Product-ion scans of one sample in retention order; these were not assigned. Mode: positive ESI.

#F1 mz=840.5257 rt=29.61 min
    184.0728 | 100%
    207.9976 | 6%
    294.3152 | 4%
    310.3098 | 4%
    341.3038 | 13%
    681.5036 | 6%
    699.5151 | 9%

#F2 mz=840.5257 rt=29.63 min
    655.6628 | 8%
    681.5730 | 8%
    699.5273 | 36%
    781.5048 | 12%
    782.6279 | 14%
    797.6322 | 9%
    804.5397 | 15%
    822.5739 | 100%
    823.5042 | 4%
    840.5157 | 37%

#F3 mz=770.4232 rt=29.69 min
    206.0422 | 4%
    223.0603 | 11%
    341.2782 | 3%
    548.3502 | 21%
    629.5475 | 18%
    647.4923 | 12%
    727.4440 | 100%
    753.5399 | 7%

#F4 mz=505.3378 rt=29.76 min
    108.0441 | 100%
    198.9744 | 29%
    206.0700 | 14%
    222.0679 | 13%
    224.0845 | 24%
    366.3355 | 27%
    406.2854 | 46%
    470.3204 | 17%
    487.3424 | 44%
    488.3272 | 35%

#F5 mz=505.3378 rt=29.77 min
    366.2381 | 5%
    404.3016 | 5%
    422.5150 | 4%
    445.2577 | 4%
    459.3073 | 4%
    460.3543 | 9%
    484.9748 | 5%
    487.3175 | 100%
    488.3438 | 46%
    496.9777 | 7%

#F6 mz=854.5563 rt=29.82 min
    183.9888 | 14%
    478.3825 | 4%
    496.3243 | 19%
    620.4123 | 8%
    636.4956 | 5%
    713.5962 | 9%
    795.5397 | 9%
    811.4182 | 11%
    818.5148 | 13%
    836.5334 | 100%

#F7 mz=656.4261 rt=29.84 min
    290.0939 | 28%
    342.2812 | 24%
    392.4132 | 27%
    421.4610 | 23%
    455.0939 | 23%
    476.8004 | 37%
    558.4071 | 36%
    583.9425 | 55%
    614.4305 | 47%
    638.8005 | 100%

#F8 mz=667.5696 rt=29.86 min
    383.1859 | 69%
    453.8585 | 64%
    465.2870 | 63%
    466.3242 | 96%
    515.8578 | 100%
    569.5816 | 75%
    570.5211 | 74%
    588.2680 | 76%
    609.6947 | 59%
    611.3618 | 62%

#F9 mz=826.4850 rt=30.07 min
    184.0729 | 100%
    206.0727 | 3%
    220.0519 | 3%
    303.1254 | 6%
    505.3068 | 4%
    643.4216 | 15%
    684.3416 | 5%
    750.3894 | 3%
    767.4148 | 26%
    826.4807 | 4%

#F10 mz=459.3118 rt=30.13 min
    204.0047 | 20%
    206.1000 | 5%
    232.9830 | 63%
    320.2985 | 8%
    376.3183 | 4%
    388.3179 | 5%
    403.1523 | 5%
    423.3091 | 6%
    441.2981 | 100%
    442.3477 | 18%

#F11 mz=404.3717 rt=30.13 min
    137.0181 | 28%
    138.0216 | 4%
    321.2202 | 5%
    329.2417 | 14%
    330.2454 | 100%
    369.3117 | 3%
    386.3399 | 3%
    387.2650 | 7%
    387.3250 | 3%
    404.3740 | 22%

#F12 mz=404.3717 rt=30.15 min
    137.0246 | 15%
    137.9753 | 4%
    307.3225 | 3%
    320.2485 | 4%
    321.3035 | 8%
    329.1945 | 23%
    330.2047 | 100%
    386.4230 | 27%
    387.2860 | 22%

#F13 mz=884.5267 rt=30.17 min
    124.9995 | 6%
    167.9792 | 14%
    184.0728 | 100%
    185.0767 | 5%
    341.3039 | 16%
    421.1953 | 8%
    465.2338 | 6%
    508.2759 | 8%
    600.2309 | 7%
    797.5048 | 7%

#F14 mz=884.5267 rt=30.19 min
    600.2394 | 6%
    624.5707 | 9%
    681.5244 | 5%
    699.5110 | 23%
    797.4990 | 33%
    825.5542 | 9%
    841.5544 | 4%
    848.6412 | 11%
    866.5229 | 65%
    884.5228 | 100%

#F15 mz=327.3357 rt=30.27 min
    161.1248 | 34%
    165.0609 | 34%
    217.1283 | 53%
    247.2956 | 25%
    251.0667 | 100%
    253.1734 | 90%
    259.1446 | 35%
    267.2428 | 23%
    281.1453 | 55%
    299.1003 | 51%

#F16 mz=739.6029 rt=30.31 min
    534.2661 | 68%
    548.2264 | 96%
    572.4288 | 82%
    598.4594 | 88%
    616.4854 | 65%
    654.5862 | 67%
    681.3424 | 96%
    695.4667 | 100%
    721.7548 | 95%
    722.8829 | 87%

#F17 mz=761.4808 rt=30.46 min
    184.0569 | 21%
    203.1580 | 6%
    219.0986 | 100%
    520.1803 | 5%
    576.3580 | 12%
    620.5187 | 29%
    632.3842 | 14%
    688.2159 | 17%
    743.5331 | 32%
    744.4913 | 27%

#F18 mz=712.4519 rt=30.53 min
    352.2085 | 7%
    429.2694 | 9%
    455.2663 | 9%
    571.5078 | 100%
    588.4380 | 8%
    613.6178 | 8%
    614.5895 | 8%
    633.2803 | 7%
    693.7050 | 11%
    694.6699 | 31%

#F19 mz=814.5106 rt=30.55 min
    184.0639 | 9%
    629.5696 | 10%
    655.6204 | 13%
    673.5525 | 67%
    714.5382 | 11%
    727.4614 | 66%
    755.5541 | 24%
    771.5964 | 9%
    778.6941 | 14%
    796.5627 | 100%

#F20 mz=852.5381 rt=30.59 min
    184.0170 | 22%
    496.4067 | 5%
    636.3417 | 7%
    667.6313 | 19%
    711.5383 | 12%
    765.5012 | 7%
    793.5325 | 40%
    809.5342 | 11%
    816.5789 | 9%
    834.5636 | 100%

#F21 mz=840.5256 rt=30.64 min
    184.0727 | 100%
    185.0760 | 4%
    207.9973 | 9%
    341.3038 | 18%
    657.5051 | 8%
    681.5045 | 9%
    699.5144 | 11%

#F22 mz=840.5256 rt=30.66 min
    655.5641 | 5%
    681.6134 | 5%
    699.5913 | 29%
    717.5522 | 7%
    753.4409 | 5%
    781.5586 | 23%
    782.5232 | 5%
    797.5695 | 16%
    804.6088 | 14%
    822.5231 | 100%

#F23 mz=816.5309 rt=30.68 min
    341.2892 | 6%
    631.5106 | 8%
    675.5308 | 42%
    693.5365 | 6%
    716.4565 | 6%
    729.5270 | 15%
    773.5153 | 13%
    780.6263 | 16%
    798.5513 | 87%
    799.6154 | 100%

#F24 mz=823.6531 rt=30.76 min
    183.9815 | 100%
    185.0391 | 23%
    423.3114 | 44%
    682.5094 | 39%
    725.5674 | 12%
    764.5630 | 10%
    779.6625 | 10%
    780.5776 | 17%
    787.5577 | 11%
    805.4830 | 55%

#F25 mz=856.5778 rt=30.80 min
    183.9594 | 21%
    341.3974 | 3%
    660.5562 | 3%
    715.6021 | 6%
    733.5555 | 4%
    769.5071 | 10%
    795.4885 | 3%
    813.4341 | 10%
    820.5713 | 18%
    838.5753 | 100%

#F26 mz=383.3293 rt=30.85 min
    177.1511 | 12%
    189.0977 | 11%
    199.2070 | 18%
    261.2895 | 11%
    285.2008 | 10%
    298.2024 | 13%
    299.2625 | 32%
    309.2232 | 14%
    311.2353 | 13%
    365.3432 | 100%

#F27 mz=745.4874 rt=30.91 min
    403.1131 | 22%
    478.3844 | 32%
    479.1235 | 24%
    603.5383 | 27%
    621.4332 | 100%
    647.2720 | 27%
    689.4368 | 82%
    701.4453 | 30%
    702.4375 | 23%
    728.9081 | 30%

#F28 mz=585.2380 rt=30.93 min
    301.2254 | 7%
    521.4045 | 100%
    522.4319 | 21%
    525.2183 | 7%
    539.4702 | 24%
    541.5762 | 8%
    566.5979 | 10%
    567.5557 | 20%
    568.3356 | 6%
    576.5598 | 13%

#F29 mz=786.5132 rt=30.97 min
    562.4327 | 30%
    563.4362 | 6%
    645.4717 | 30%
    663.3154 | 26%
    688.5643 | 6%
    730.3998 | 6%
    742.7457 | 5%
    743.3984 | 100%
    768.5708 | 13%
    769.5035 | 9%

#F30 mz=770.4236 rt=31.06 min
    206.0087 | 4%
    223.0325 | 11%
    341.2303 | 4%
    548.3181 | 20%
    629.4175 | 18%
    647.4382 | 10%
    727.3881 | 100%
    753.3956 | 6%

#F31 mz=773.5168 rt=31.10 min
    225.0956 | 7%
    548.2870 | 5%
    549.3247 | 13%
    632.3109 | 17%
    649.8816 | 3%
    650.4945 | 7%
    729.5018 | 12%
    730.4292 | 100%
    756.4946 | 15%

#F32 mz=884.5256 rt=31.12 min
    155.0098 | 5%
    184.0727 | 100%
    185.0769 | 7%
    186.0156 | 6%
    341.3037 | 41%
    421.1926 | 5%
    600.2277 | 7%
    796.4479 | 17%
    797.5053 | 19%
    866.4877 | 11%

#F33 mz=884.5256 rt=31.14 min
    600.2761 | 7%
    624.5938 | 7%
    681.6360 | 8%
    699.6997 | 20%
    796.4867 | 12%
    797.5217 | 30%
    825.5833 | 7%
    848.6444 | 12%
    866.5476 | 100%
    867.7299 | 6%

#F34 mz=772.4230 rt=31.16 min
    224.9832 | 9%
    548.3470 | 14%
    631.4009 | 15%
    649.4228 | 11%
    728.6913 | 5%
    729.3834 | 100%
    755.4561 | 6%

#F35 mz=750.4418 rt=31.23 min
    152.0063 | 4%
    184.0729 | 25%
    185.0767 | 4%
    185.0926 | 2%
    219.1738 | 7%
    241.1557 | 2%
    314.1106 | 24%
    370.1725 | 8%
    532.2767 | 20%
    750.4434 | 100%

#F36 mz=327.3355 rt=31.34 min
    95.0857 | 5%
    98.9841 | 100%
    109.1014 | 5%
    153.0692 | 18%
    164.9201 | 7%
    174.9921 | 11%
    215.0697 | 8%
    229.0993 | 7%
    233.0352 | 24%
    251.0458 | 13%

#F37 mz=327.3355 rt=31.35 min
    99.0848 | 4%
    225.2228 | 6%
    243.1878 | 6%
    250.9286 | 100%
    267.2228 | 9%
    271.2421 | 6%
    281.3006 | 16%
    285.1920 | 6%
    309.2304 | 27%
    310.2084 | 7%

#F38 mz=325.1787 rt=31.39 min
    149.1522 | 4%
    184.1943 | 5%
    205.2484 | 5%
    212.1811 | 5%
    226.2778 | 4%
    240.2896 | 7%
    269.2924 | 9%
    289.3109 | 40%
    307.2734 | 100%
    308.2870 | 45%

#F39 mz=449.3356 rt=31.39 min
    180.8068 | 13%
    183.1483 | 14%
    235.0805 | 64%
    258.8534 | 13%
    350.2379 | 18%
    370.3733 | 14%
    379.2908 | 15%
    425.6668 | 14%
    431.2991 | 100%
    431.3978 | 21%

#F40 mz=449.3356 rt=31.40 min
    184.1951 | 4%
    389.2791 | 3%
    391.2481 | 3%
    404.2475 | 3%
    405.2624 | 6%
    406.3466 | 3%
    431.2692 | 100%
    432.3539 | 22%

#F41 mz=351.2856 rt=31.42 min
    149.0555 | 4%
    220.0346 | 12%
    245.1638 | 5%
    266.0438 | 13%
    277.2231 | 8%
    282.1975 | 7%
    292.2677 | 14%
    306.9844 | 6%
    333.2528 | 39%
    334.3908 | 100%

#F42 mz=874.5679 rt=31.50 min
    526.4244 | 21%
    590.3929 | 33%
    750.6560 | 19%
    776.6403 | 21%
    787.6801 | 31%
    815.5073 | 55%
    831.6429 | 29%
    838.6455 | 20%
    856.5647 | 100%
    857.4889 | 21%

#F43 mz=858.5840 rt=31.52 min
    184.0339 | 6%
    524.4948 | 3%
    574.2648 | 4%
    673.6129 | 5%
    718.5095 | 6%
    771.5160 | 4%
    799.4998 | 6%
    822.6228 | 11%
    840.5623 | 41%
    858.5748 | 100%

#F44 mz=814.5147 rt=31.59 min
    184.0728 | 100%
    217.1216 | 14%
    297.1845 | 13%
    315.1944 | 31%
    341.3039 | 79%
    395.3138 | 12%
    631.4895 | 37%
    655.4926 | 16%
    673.5030 | 49%
    755.4827 | 12%

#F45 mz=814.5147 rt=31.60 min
    341.3325 | 9%
    548.4183 | 15%
    629.5382 | 24%
    673.6315 | 55%
    674.6935 | 9%
    691.5728 | 10%
    727.4293 | 45%
    755.5211 | 33%
    796.5952 | 100%
    797.3220 | 17%

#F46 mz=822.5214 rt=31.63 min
    184.0008 | 8%
    341.3203 | 7%
    663.6561 | 10%
    681.5330 | 100%
    698.6005 | 4%
    761.4977 | 5%
    763.4523 | 6%
    779.5031 | 12%
    786.5537 | 8%
    804.5618 | 53%

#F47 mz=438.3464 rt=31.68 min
    284.1943 | 10%
    297.1110 | 3%
    378.2527 | 4%
    392.2829 | 11%
    393.3431 | 100%
    394.4020 | 3%
    403.3726 | 4%
    420.3892 | 62%
    421.3789 | 14%

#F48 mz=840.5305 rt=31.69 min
    95.0854 | 4%
    184.0730 | 100%
    294.3147 | 7%
    310.3102 | 5%
    341.3042 | 29%
    392.2907 | 4%
    557.4198 | 5%
    657.5090 | 9%
    681.5062 | 13%
    699.5175 | 11%

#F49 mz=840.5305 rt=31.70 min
    341.3411 | 4%
    663.6038 | 7%
    681.5189 | 9%
    699.5364 | 29%
    740.4728 | 14%
    779.3956 | 7%
    781.4923 | 12%
    797.5901 | 11%
    804.5284 | 19%
    822.5392 | 100%

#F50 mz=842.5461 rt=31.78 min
    184.0730 | 100%
    185.0769 | 5%
    313.2733 | 5%
    341.3043 | 12%
    342.3079 | 4%
    659.4531 | 31%
    659.5408 | 16%
    683.5253 | 5%
    701.4626 | 12%
    799.4505 | 5%

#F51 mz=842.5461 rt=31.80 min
    184.0244 | 7%
    701.5834 | 26%
    719.4243 | 16%
    744.6997 | 10%
    781.5214 | 9%
    783.4907 | 63%
    798.5618 | 7%
    799.5038 | 28%
    806.5708 | 12%
    824.5298 | 100%

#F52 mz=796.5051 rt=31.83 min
    184.0143 | 21%
    530.3411 | 6%
    655.5021 | 100%
    656.5589 | 8%
    698.4825 | 8%
    716.4465 | 8%
    735.4781 | 10%
    737.5249 | 7%
    753.4688 | 7%
    778.4849 | 80%

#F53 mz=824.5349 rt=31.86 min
    184.0493 | 12%
    665.5448 | 18%
    683.4567 | 50%
    726.5795 | 10%
    765.4528 | 19%
    781.6971 | 13%
    788.5942 | 13%
    805.6750 | 8%
    806.5667 | 100%
    807.5016 | 7%

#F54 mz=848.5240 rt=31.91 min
    184.0728 | 100%
    341.3037 | 42%
    439.3407 | 8%
    665.4729 | 66%
    689.5098 | 11%
    707.5212 | 20%
    724.5142 | 5%
    725.5309 | 5%
    761.4681 | 6%
    789.4679 | 16%

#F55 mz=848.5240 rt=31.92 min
    341.2857 | 10%
    663.5776 | 13%
    707.6124 | 20%
    725.5483 | 15%
    750.6383 | 9%
    761.5903 | 18%
    789.5243 | 100%
    805.3812 | 43%
    816.6184 | 9%
    830.5696 | 59%

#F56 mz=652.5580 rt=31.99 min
    212.2512 | 40%
    295.2681 | 41%
    341.3973 | 98%
    385.1794 | 55%
    435.3151 | 43%
    452.1210 | 41%
    565.5290 | 41%
    609.4733 | 52%
    634.6219 | 100%
    635.4550 | 42%

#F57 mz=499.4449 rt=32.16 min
    254.0072 | 15%
    279.1015 | 6%
    289.0379 | 100%
    414.0394 | 9%
    425.2280 | 5%
    428.3260 | 5%
    441.2287 | 8%
    454.3914 | 8%
    481.3179 | 32%
    482.2140 | 9%

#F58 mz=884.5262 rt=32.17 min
    167.9789 | 4%
    184.0728 | 100%
    185.0766 | 7%
    341.3038 | 27%
    421.1944 | 6%
    465.3580 | 4%
    508.2755 | 5%
    600.2292 | 6%
    797.5056 | 22%
    866.4872 | 6%

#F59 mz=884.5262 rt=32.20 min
    524.4222 | 7%
    600.3043 | 6%
    681.6084 | 8%
    699.5010 | 22%
    797.5415 | 39%
    825.5719 | 10%
    841.5759 | 7%
    848.6123 | 13%
    866.5663 | 100%
    867.4977 | 7%

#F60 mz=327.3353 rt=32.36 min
    98.9840 | 100%
    153.0692 | 16%
    164.9202 | 12%
    174.9914 | 20%
    233.0353 | 27%
    251.0460 | 12%
    256.2622 | 35%
    257.2657 | 31%
    266.9856 | 10%
    293.1086 | 8%

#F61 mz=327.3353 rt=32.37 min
    133.0840 | 6%
    174.8334 | 8%
    250.9598 | 100%
    253.2404 | 6%
    255.2086 | 10%
    263.2631 | 9%
    267.1999 | 7%
    281.2861 | 27%
    291.1581 | 8%
    309.1612 | 40%

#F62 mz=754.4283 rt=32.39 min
    223.0463 | 16%
    363.1553 | 12%
    443.1310 | 10%
    461.2083 | 13%
    532.3445 | 11%
    613.5048 | 12%
    631.4475 | 62%
    711.4419 | 100%
    736.5537 | 13%
    737.5498 | 10%

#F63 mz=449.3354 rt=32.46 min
    128.9539 | 17%
    168.1371 | 12%
    184.0721 | 16%
    208.0691 | 21%
    235.0797 | 39%
    308.2924 | 46%
    366.2356 | 75%
    431.2993 | 100%
    431.3954 | 13%
    432.2840 | 76%

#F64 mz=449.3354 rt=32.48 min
    193.0464 | 4%
    235.1318 | 6%
    366.1817 | 4%
    389.2597 | 5%
    393.2429 | 9%
    404.3323 | 7%
    413.3777 | 4%
    421.3005 | 5%
    431.3002 | 100%
    432.3322 | 31%

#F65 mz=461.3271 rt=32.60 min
    206.0138 | 5%
    208.0051 | 8%
    322.2931 | 33%
    360.2249 | 8%
    378.2453 | 28%
    443.3093 | 69%
    444.2859 | 100%
    445.3305 | 3%
    461.3222 | 27%

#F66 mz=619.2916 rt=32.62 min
    361.1928 | 3%
    417.1742 | 5%
    507.2406 | 5%
    533.2893 | 1%
    563.2291 | 21%
    588.6649 | 1%
    589.3138 | 29%
    619.2880 | 100%

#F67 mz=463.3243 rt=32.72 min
    208.0309 | 6%
    210.0671 | 6%
    322.3003 | 28%
    323.3230 | 12%
    362.2520 | 7%
    379.2835 | 8%
    380.2603 | 20%
    444.3734 | 27%
    445.3379 | 100%
    446.3374 | 78%

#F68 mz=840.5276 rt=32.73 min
    95.0853 | 4%
    184.0728 | 100%
    185.0761 | 3%
    207.9975 | 9%
    294.3141 | 6%
    341.3034 | 19%
    392.2934 | 4%
    657.5063 | 4%
    681.5050 | 7%
    699.5155 | 9%

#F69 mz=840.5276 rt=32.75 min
    184.0029 | 6%
    341.3112 | 5%
    655.6107 | 14%
    681.6130 | 6%
    699.4945 | 39%
    781.5624 | 12%
    797.6029 | 12%
    804.5894 | 20%
    822.5568 | 100%
    823.3444 | 5%

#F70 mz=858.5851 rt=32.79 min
    183.9709 | 10%
    524.3851 | 6%
    651.6357 | 5%
    673.5586 | 28%
    702.5448 | 6%
    718.5074 | 12%
    771.5009 | 14%
    815.5331 | 5%
    822.5580 | 14%
    840.6112 | 100%

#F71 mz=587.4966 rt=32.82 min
    376.2133 | 35%
    393.3842 | 70%
    417.2710 | 31%
    524.4443 | 30%
    529.3054 | 35%
    542.5465 | 39%
    543.4351 | 17%
    568.8254 | 20%
    569.4970 | 100%
    570.4770 | 61%

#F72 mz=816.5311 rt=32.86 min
    177.0913 | 4%
    184.0728 | 100%
    185.0768 | 5%
    299.1984 | 5%
    310.3111 | 4%
    341.3038 | 28%
    395.3120 | 3%
    517.3867 | 7%
    633.4465 | 33%
    657.5057 | 4%

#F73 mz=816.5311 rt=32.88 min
    184.0633 | 8%
    639.5319 | 7%
    675.5382 | 38%
    676.4707 | 8%
    729.4133 | 17%
    737.6018 | 10%
    757.3776 | 43%
    773.5902 | 14%
    780.5850 | 22%
    798.5437 | 100%

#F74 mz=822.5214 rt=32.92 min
    184.0626 | 13%
    312.2578 | 6%
    431.1884 | 17%
    681.5907 | 36%
    761.5222 | 9%
    763.3130 | 6%
    779.5399 | 22%
    786.5165 | 9%
    804.4961 | 100%
    805.4548 | 6%

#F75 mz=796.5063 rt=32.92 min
    124.9993 | 6%
    184.0729 | 100%
    185.0765 | 11%
    186.0772 | 5%
    266.2837 | 18%
    613.4791 | 5%

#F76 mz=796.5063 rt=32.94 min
    184.1337 | 26%
    364.3493 | 12%
    433.1873 | 19%
    438.4066 | 13%
    655.6087 | 76%
    737.5393 | 68%
    751.4614 | 25%
    753.4369 | 24%
    778.5670 | 74%
    796.5093 | 100%

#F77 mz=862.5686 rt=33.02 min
    592.2690 | 19%
    593.2729 | 40%
    677.5570 | 8%
    721.6071 | 35%
    739.4821 | 23%
    775.5779 | 22%
    803.4761 | 27%
    819.5258 | 100%
    826.5392 | 15%
    844.5669 | 38%

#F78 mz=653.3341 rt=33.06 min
    353.2652 | 5%
    383.1205 | 6%
    391.0980 | 16%
    417.1742 | 3%
    447.1315 | 100%
    447.8669 | 4%

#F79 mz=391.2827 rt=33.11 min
    71.0904 | 8%
    113.0957 | 28%
    148.9559 | 84%
    166.9889 | 16%
    260.9882 | 23%
    279.0775 | 100%
    373.3746 | 3%

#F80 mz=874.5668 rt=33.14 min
    524.4323 | 20%
    678.5598 | 24%
    689.5544 | 44%
    746.5505 | 26%
    760.6587 | 20%
    787.5287 | 22%
    815.6552 | 24%
    838.5924 | 18%
    842.6754 | 16%
    856.5021 | 100%

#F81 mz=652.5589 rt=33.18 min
    148.0986 | 14%
    239.2228 | 15%
    316.2590 | 12%
    446.2104 | 29%
    447.1966 | 20%
    478.4386 | 16%
    596.6464 | 22%
    607.3300 | 100%
    634.8461 | 19%
    635.5364 | 24%

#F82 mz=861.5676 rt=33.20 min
    219.1416 | 8%
    486.1915 | 10%
    498.2867 | 11%
    592.2637 | 100%
    648.2189 | 24%
    720.6749 | 9%
    774.5662 | 9%
    802.5872 | 30%
    818.5551 | 23%
    843.5695 | 62%

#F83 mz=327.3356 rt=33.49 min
    95.0850 | 5%
    98.9840 | 100%
    109.1003 | 9%
    133.0855 | 4%
    153.0692 | 7%
    164.9198 | 6%
    174.9919 | 17%
    233.0354 | 23%
    251.0454 | 7%
    263.2426 | 5%

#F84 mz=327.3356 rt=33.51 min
    174.9420 | 8%
    250.9596 | 100%
    252.0865 | 4%
    267.1111 | 7%
    269.0815 | 4%
    271.1573 | 8%
    281.2278 | 12%
    285.2253 | 11%
    309.2096 | 17%
    310.3396 | 6%

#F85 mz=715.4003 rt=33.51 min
    547.2144 | 14%
    603.2769 | 77%
    659.3396 | 22%
    715.4020 | 100%

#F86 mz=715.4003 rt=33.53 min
    547.2521 | 5%
    603.3191 | 14%
    659.3291 | 100%
    660.3268 | 10%
    697.4902 | 3%

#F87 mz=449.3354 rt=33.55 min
    361.2119 | 4%
    378.2007 | 5%
    385.1904 | 6%
    390.9301 | 7%
    393.2647 | 4%
    405.2436 | 6%
    413.9039 | 4%
    431.3002 | 100%
    432.4428 | 24%
    433.3449 | 5%

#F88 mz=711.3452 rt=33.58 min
    341.3504 | 51%
    444.3211 | 68%
    569.7124 | 42%
    587.6413 | 90%
    590.6820 | 51%
    613.8450 | 100%
    623.0413 | 72%
    647.5341 | 58%
    655.3129 | 53%
    692.6665 | 71%

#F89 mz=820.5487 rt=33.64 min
    184.0013 | 100%
    637.6117 | 4%
    679.5581 | 20%
    697.5955 | 5%
    761.5243 | 12%
    777.5083 | 18%
    802.5277 | 21%

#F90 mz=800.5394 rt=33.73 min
    129.0539 | 4%
    184.0728 | 100%
    185.0763 | 7%
    189.1271 | 6%
    251.1274 | 5%
    294.3145 | 21%
    299.2010 | 4%
    373.2373 | 9%
    392.2917 | 11%
    659.4559 | 8%

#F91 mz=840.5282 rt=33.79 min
    184.0729 | 100%
    185.0764 | 4%
    207.9976 | 9%
    341.3038 | 16%
    657.5062 | 5%
    681.5043 | 10%
    699.5129 | 17%
    779.4780 | 4%

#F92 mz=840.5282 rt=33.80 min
    482.3398 | 7%
    655.5812 | 13%
    663.5446 | 8%
    681.5828 | 8%
    699.5536 | 44%
    717.6022 | 7%
    781.5520 | 8%
    797.5397 | 12%
    804.6407 | 17%
    822.5404 | 100%

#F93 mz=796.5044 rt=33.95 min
    146.9814 | 6%
    184.0728 | 100%
    266.2836 | 11%
    297.1843 | 4%
    315.1945 | 8%
    341.3039 | 5%
    364.2598 | 7%
    613.4780 | 37%
    655.4913 | 10%
    737.4716 | 4%

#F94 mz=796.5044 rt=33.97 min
    183.9346 | 8%
    574.3728 | 7%
    613.4711 | 16%
    655.5493 | 33%
    673.4762 | 10%
    698.6135 | 7%
    737.4916 | 100%
    753.5345 | 15%
    760.4272 | 7%
    778.3765 | 27%

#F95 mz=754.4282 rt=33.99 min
    223.0767 | 14%
    363.1094 | 22%
    443.2224 | 13%
    448.3915 | 14%
    461.2375 | 12%
    532.4476 | 14%
    613.6011 | 25%
    631.4127 | 55%
    711.4121 | 100%
    736.5752 | 13%

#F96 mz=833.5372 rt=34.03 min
    184.1558 | 13%
    341.3720 | 18%
    692.5518 | 41%
    710.6910 | 13%
    735.5757 | 16%
    746.5510 | 29%
    770.5347 | 41%
    790.5212 | 32%
    801.4772 | 20%
    815.5857 | 100%

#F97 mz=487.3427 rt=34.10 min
    206.0178 | 4%
    208.0103 | 7%
    348.3141 | 32%
    386.2404 | 7%
    404.2625 | 24%
    469.3600 | 64%
    470.3194 | 100%
    471.2822 | 11%

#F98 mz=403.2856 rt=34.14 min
    170.0886 | 10%
    198.2238 | 4%
    206.0065 | 23%
    264.2505 | 4%
    320.1703 | 54%
    384.3409 | 8%
    385.4275 | 4%
    386.2264 | 100%

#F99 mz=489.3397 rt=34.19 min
    208.1090 | 5%
    348.3242 | 27%
    349.3238 | 16%
    388.3027 | 9%
    405.3147 | 10%
    406.2782 | 20%
    470.3952 | 34%
    471.3689 | 100%
    472.3407 | 78%
    473.3417 | 11%

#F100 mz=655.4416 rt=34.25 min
    297.1969 | 18%
    341.2222 | 51%
    370.1919 | 15%
    448.2982 | 27%
    449.1590 | 46%
    570.5258 | 17%
    595.0673 | 14%
    599.4095 | 100%
    606.1864 | 18%
    632.2633 | 16%

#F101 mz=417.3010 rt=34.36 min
    170.0689 | 9%
    206.0437 | 24%
    278.2855 | 4%
    334.2498 | 55%
    400.2766 | 100%
    400.8820 | 3%

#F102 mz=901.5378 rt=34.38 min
    526.4335 | 11%
    641.4911 | 89%
    716.7705 | 22%
    815.5819 | 99%
    841.6757 | 10%
    858.6113 | 9%
    865.5182 | 10%
    882.7820 | 9%
    883.6240 | 55%
    901.5509 | 100%

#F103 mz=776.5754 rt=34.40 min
    184.0585 | 19%
    635.6894 | 14%
    678.6150 | 4%
    733.3459 | 15%
    758.5940 | 100%
    759.4202 | 7%

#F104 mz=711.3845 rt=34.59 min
    326.4025 | 30%
    399.2790 | 88%
    425.2646 | 29%
    442.9885 | 34%
    519.5264 | 36%
    587.5627 | 70%
    612.5110 | 80%
    656.2131 | 36%
    662.4351 | 31%
    693.5248 | 100%

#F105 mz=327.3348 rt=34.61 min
    98.9840 | 100%
    130.1230 | 17%
    153.0696 | 54%
    215.0682 | 15%
    229.0989 | 28%
    233.0352 | 91%
    251.0452 | 33%
    284.2947 | 44%
    285.2976 | 48%

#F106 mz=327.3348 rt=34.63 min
    174.9837 | 10%
    250.9023 | 100%
    267.1880 | 5%
    269.1607 | 6%
    281.1901 | 15%
    291.2733 | 6%
    309.1485 | 19%

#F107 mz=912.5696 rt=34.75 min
    124.9371 | 46%
    142.9476 | 22%
    176.9919 | 19%
    198.9737 | 19%
    373.2105 | 12%
    509.2028 | 100%
    510.2054 | 97%
    527.2128 | 57%
    528.2162 | 58%
    584.2423 | 11%

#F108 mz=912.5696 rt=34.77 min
    385.2448 | 44%
    509.2155 | 100%
    510.2119 | 68%
    511.2083 | 11%
    528.2725 | 4%
    825.4749 | 9%
    867.4512 | 4%
    894.5568 | 7%

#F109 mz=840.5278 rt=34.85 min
    184.0441 | 7%
    500.2918 | 8%
    663.3875 | 4%
    699.6333 | 19%
    717.6567 | 4%
    779.5427 | 5%
    781.4254 | 22%
    797.7078 | 8%
    804.5975 | 9%
    822.5745 | 100%

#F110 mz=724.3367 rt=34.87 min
    406.2185 | 31%
    439.2885 | 38%
    523.4504 | 22%
    603.8709 | 22%
    604.6808 | 19%
    625.6868 | 100%
    626.3124 | 41%
    680.3871 | 37%
    705.6648 | 76%
    706.5566 | 54%

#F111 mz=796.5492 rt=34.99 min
    184.0084 | 100%
    613.5815 | 7%
    655.6246 | 6%
    737.5098 | 38%
    778.4974 | 11%

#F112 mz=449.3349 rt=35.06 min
    185.1699 | 6%
    351.2895 | 4%
    377.4173 | 11%
    379.3174 | 6%
    393.4195 | 6%
    404.1519 | 16%
    405.2654 | 6%
    431.3519 | 100%
    432.3878 | 19%
    433.2043 | 6%

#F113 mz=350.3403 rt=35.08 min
    86.1041 | 100%
    165.1958 | 7%
    184.2343 | 10%
    219.2122 | 7%
    254.2286 | 8%
    265.3133 | 11%
    305.3668 | 12%
    315.3920 | 26%
    332.2863 | 15%
    333.2697 | 45%

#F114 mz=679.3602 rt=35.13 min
    191.1935 | 44%
    338.3321 | 62%
    341.3479 | 73%
    399.3885 | 46%
    524.3941 | 46%
    530.3761 | 50%
    545.5285 | 56%
    552.4097 | 73%
    633.0305 | 48%
    661.4702 | 100%

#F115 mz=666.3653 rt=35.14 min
    271.2053 | 8%
    279.1142 | 10%
    335.1764 | 12%
    433.1532 | 7%
    453.1218 | 10%
    509.1848 | 44%
    510.1873 | 6%
    565.2470 | 14%
    621.3094 | 100%
    622.3134 | 19%

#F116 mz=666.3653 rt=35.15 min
    167.0446 | 4%
    265.1736 | 5%
    309.0821 | 9%
    341.3767 | 4%
    425.3223 | 4%
    610.2874 | 4%
    611.1620 | 3%
    621.3299 | 100%
    628.7808 | 3%
    647.7584 | 4%

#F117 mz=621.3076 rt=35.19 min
    241.1697 | 4%
    271.2140 | 7%
    279.0891 | 4%
    335.1906 | 9%
    377.1147 | 4%
    433.2130 | 29%
    453.1377 | 3%
    509.2198 | 22%
    565.2720 | 48%
    621.3054 | 100%

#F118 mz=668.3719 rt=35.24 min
    279.1141 | 4%
    280.1175 | 5%
    336.1796 | 5%
    454.1251 | 4%
    455.1278 | 5%
    510.1877 | 17%
    511.1907 | 27%
    567.2535 | 10%
    622.3134 | 12%
    623.3155 | 100%

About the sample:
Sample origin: Mus musculus
MS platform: LTQ Orbitrap Velos
Study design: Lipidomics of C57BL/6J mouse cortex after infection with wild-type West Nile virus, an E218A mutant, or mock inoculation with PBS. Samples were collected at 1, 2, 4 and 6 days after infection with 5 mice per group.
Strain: C57BL/6J
Material: brain cortex
Method: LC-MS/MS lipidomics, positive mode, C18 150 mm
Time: 6 days
Treatment: West Nile virus E218A mutant
Extract: MPLEx chloroform/methanol, lipid phase
Study: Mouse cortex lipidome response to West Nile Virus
